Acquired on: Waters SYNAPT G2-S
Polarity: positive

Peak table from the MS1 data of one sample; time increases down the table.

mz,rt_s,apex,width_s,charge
199.180,347,2.2e2,5,-
275.888,347,1.9e2,5,-
151.925,347,1.6e2,3,-
192.944,348,3.0e2,5,-
225.110,348,2.2e2,10,-
150.914,348,1.5e2,6,-
167.916,349,2.9e2,3,-
305.153,349,2.6e2,4,-
194.113,349,1.5e2,3,-
101.964,349,1.3e2,9,-
268.909,349,4.1e2,9,-
230.890,349,3.5e2,4,-
99.969,349,3.1e2,3,-
305.156,349,3.0e2,5,-
279.865,349,2.3e2,5,-
246.861,349,2.2e2,3,-
207.984,349,1.3e2,8,-
109.969,349,1.2e2,4,-
143.958,349,1.1e2,3,-
181.932,350,3.7e2,10,-
201.886,350,3.4e2,11,-
214.917,350,3.2e2,12,-
183.112,350,2.6e2,10,-
114.966,350,2.2e2,20,-
156.043,350,2.2e2,9,-
139.963,350,1.5e2,12,-
152.057,350,2.1e2,14,-
194.939,351,2.2e2,3,-
392.814,351,1.4e2,9,-
263.866,351,1.3e2,4,-
89.940,351,3.9e2,4,-
97.961,351,1.7e2,5,-
197.912,351,1.3e2,6,-
413.265,351,1.2e2,5,-
348.069,351,1.2e2,4,-
182.961,352,3.1e2,13,-
114.091,352,3.0e2,15,-
229.104,352,2.8e2,6,-
261.907,352,1.4e2,5,-
102.954,352,1.4e2,10,-
242.884,352,1.1e2,4,-
140.068,352,1.3e2,14,-
290.856,352,1.2e2,8,-
189.937,352,9.5e1,8,-
247.892,354,2.8e2,6,-
138.988,354,2.0e2,8,-
117.934,354,1.5e2,26,-
262.855,355,2.1e2,5,-
140.995,355,1.7e2,10,-
92.966,355,1.4e2,9,-
219.053,355,2.8e2,7,-
111.968,355,1.9e2,11,-
145.035,355,1.7e2,9,-
131.929,355,1.7e2,10,-
170.095,356,1.2e2,10,-
179.064,356,1.1e2,8,-
411.018,357,2.4e2,7,-
213.887,357,1.5e2,7,-
101.940,357,1.4e2,33,-
275.887,357,1.2e2,5,-
98.986,357,1.0e2,4,-
161.095,357,9.2e1,5,-
184.885,358,4.2e2,4,-
156.041,358,2.3e2,4,-
170.976,358,2.0e2,5,-
428.033,358,1.8e2,12,-
429.242,358,1.5e2,5,-
95.974,358,1.3e2,13,-
163.039,358,1.3e2,4,-
156.890,358,1.3e2,5,-
156.963,358,1.1e2,6,-
214.919,358,2.6e2,3,-
161.011,358,2.2e2,6,-
201.109,359,1.4e2,12,-
109.970,359,1.2e2,4,-
327.200,359,3.4e2,18,-
209.981,359,2.3e2,10,-
219.057,359,1.9e2,11,-
151.922,360,3.9e2,12,-
193.929,360,2.3e2,7,-
241.881,360,2.8e2,5,-
135.993,360,2.4e2,7,-
223.904,360,1.9e2,5,-
182.189,360,1.3e2,4,-
250.952,360,1.3e2,4,-
194.938,360,9.6e1,4,-
128.987,360,6.7e1,4,-
349.180,361,2.0e2,8,-
156.044,361,1.9e2,3,-
392.811,361,1.2e2,3,-
96.972,361,8.7e1,4,-
171.150,361,2.6e2,5,-
624.125,361,1.7e2,3,-
319.955,361,1.0e2,10,-
125.986,362,3.2e2,11,-
236.937,362,2.4e2,10,-
262.862,362,1.8e2,5,-
215.088,362,1.2e2,3,-
138.991,362,1.1e2,4,-
115.963,363,2.1e2,8,-
179.918,363,1.6e2,9,-
260.937,363,9.4e1,5,-
142.966,363,3.9e2,8,-
218.866,363,3.4e2,5,-
182.961,363,3.2e2,13,-
191.917,363,1.2e2,8,-
132.004,363,1.0e2,6,-
194.116,364,4.3e2,8,-
209.929,364,3.6e2,15,-
136.931,364,2.7e2,17,-
118.087,364,2.3e2,5,-
82.014,364,1.2e2,5,-
166.958,364,1.1e2,5,-
327.197,365,3.2e2,9,-
307.856,365,2.5e2,9,-
429.236,365,1.6e2,6,-
201.109,365,1.6e2,9,-
225.107,365,1.2e2,5,-
231.122,365,2.6e2,5,-
261.128,365,2.1e2,8,-
246.860,365,1.4e2,9,-
259.114,367,1.8e2,4,-
140.069,367,1.7e2,7,-
144.981,367,1.6e2,6,-
245.135,367,1.5e2,11,-
101.965,367,1.2e2,11,-
88.014,367,6.1e1,4,-
136.063,368,3.2e2,7,-
104.009,368,2.6e2,4,-
177.127,368,1.4e2,9,-
141.985,368,3.4e2,6,-
233.072,368,8.5e1,6,-
192.948,369,4.4e2,9,-
167.918,369,2.3e2,7,-
219.053,369,2.3e2,9,-
258.887,369,2.3e2,11,-
172.975,369,2.2e2,8,-
302.075,369,1.3e2,6,-
152.056,369,1.1e2,6,-
195.118,369,8.6e1,6,-
136.113,369,6.1e1,3,-
114.971,369,4.6e2,4,-
92.967,369,1.8e2,5,-
423.216,370,1.7e2,5,-
392.809,370,1.6e2,8,-
127.955,370,7.1e1,5,-
307.859,370,2.6e2,14,-
143.959,370,1.9e2,14,-
241.886,370,1.9e2,3,-
100.932,370,1.3e2,8,-
191.144,370,9.2e1,6,-
305.953,370,8.0e1,6,-
103.956,371,1.9e2,34,-
122.059,371,1.2e2,4,-
409.023,371,9.3e1,8,-
243.884,371,8.4e1,4,-
124.956,372,2.4e2,6,-
197.128,372,2.0e2,5,-
179.917,372,9.2e1,7,-
241.882,372,2.3e2,8,-
98.984,372,2.2e2,7,-
208.942,372,1.9e2,18,-
131.930,372,1.6e2,8,-
173.078,373,3.8e2,11,-
268.909,373,3.6e2,32,-
102.014,373,2.7e2,5,-
209.925,373,2.7e2,5,-
152.055,373,2.5e2,4,-
179.929,373,6.7e1,7,-
171.148,373,4.2e2,7,-
174.185,373,3.3e2,12,-
213.889,373,1.3e2,9,-
231.119,374,3.4e2,7,-
230.889,374,3.1e2,10,-
223.905,374,1.5e2,8,-
217.858,374,1.5e2,9,-
237.938,374,1.2e2,7,-
194.116,375,2.4e2,6,-
257.098,375,1.9e2,26,-
156.080,375,1.4e2,6,-
158.002,375,1.0e2,6,-
413.264,375,2.0e2,23,-
331.845,375,1.4e2,4,-
112.965,375,1.1e2,6,-
104.009,376,4.1e2,23,-
192.937,376,3.0e2,5,-
301.073,376,2.8e2,17,-
222.959,376,2.3e2,4,-
132.004,376,8.8e1,7,-
171.099,376,2.8e2,9,-
167.916,376,2.6e2,7,-
138.989,376,2.2e2,17,-
230.887,376,2.2e2,9,-
347.815,376,1.2e2,5,-
141.002,376,1.1e2,10,-
152.056,376,1.1e2,10,-
173.047,377,1.2e2,12,-
309.849,377,8.2e1,7,-
388.252,378,2.3e2,9,-
429.237,378,1.9e2,6,-
